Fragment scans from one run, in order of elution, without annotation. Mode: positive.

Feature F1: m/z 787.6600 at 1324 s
166.025 13, 184.023 999, 185.045 205, 186.022 72, 524.440 11, 728.580 17, 729.474 13, 756.968 20, 768.870 14, 769.674 157

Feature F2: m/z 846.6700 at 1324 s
184.120 100, 684.769 13, 775.868 10, 787.043 23, 787.902 111, 788.693 999, 817.094 11

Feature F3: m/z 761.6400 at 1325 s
184.034 999, 184.999 266, 186.019 116, 742.837 21, 743.623 194

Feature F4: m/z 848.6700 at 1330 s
184.027 999, 237.084 21, 355.139 10, 397.297 16, 415.276 37, 557.132 15, 562.524 18, 665.686 49, 788.928 50, 789.644 246, 790.702 487, 810.637 47, 830.459 16

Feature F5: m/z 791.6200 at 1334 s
125.000 30, 184.073 999, 185.077 315, 186.078 184, 187.081 18

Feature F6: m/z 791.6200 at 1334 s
184.022 999, 185.011 315, 186.039 174, 187.109 19, 524.360 11, 526.397 14, 762.131 33

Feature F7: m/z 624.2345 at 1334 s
147.065 77, 149.045 419, 167.055 85, 207.032 139, 209.011 39, 221.084 999, 225.043 709, 239.095 390, 281.051 294, 295.103 293, 299.061 282, 313.113 38, 355.070 80, 369.122 83

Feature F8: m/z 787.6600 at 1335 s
184.056 999, 185.044 257, 186.043 72, 768.953 25, 769.789 212

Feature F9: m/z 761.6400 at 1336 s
184.047 999, 185.060 306, 186.043 107, 743.711 212

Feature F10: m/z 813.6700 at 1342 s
184.019 999, 185.022 229, 186.025 69, 753.560 22, 754.592 24, 783.053 13, 794.576 66, 795.690 161

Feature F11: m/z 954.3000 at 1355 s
149.045 14, 163.060 43, 207.068 18, 223.064 58, 224.064 15, 225.045 16, 237.079 999, 238.080 247, 239.076 180, 281.052 12, 299.061 13, 311.098 55, 312.099 18, 313.095 15

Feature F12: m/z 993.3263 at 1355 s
740.752 259, 810.823 999, 830.880 419, 833.681 241, 834.802 352, 848.917 315, 853.813 327, 861.845 340, 863.760 443, 872.737 322, 905.104 664, 931.521 559, 933.780 493, 935.765 614

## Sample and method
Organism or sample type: Homo sapiens
MS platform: LTQ Velos ETD
Study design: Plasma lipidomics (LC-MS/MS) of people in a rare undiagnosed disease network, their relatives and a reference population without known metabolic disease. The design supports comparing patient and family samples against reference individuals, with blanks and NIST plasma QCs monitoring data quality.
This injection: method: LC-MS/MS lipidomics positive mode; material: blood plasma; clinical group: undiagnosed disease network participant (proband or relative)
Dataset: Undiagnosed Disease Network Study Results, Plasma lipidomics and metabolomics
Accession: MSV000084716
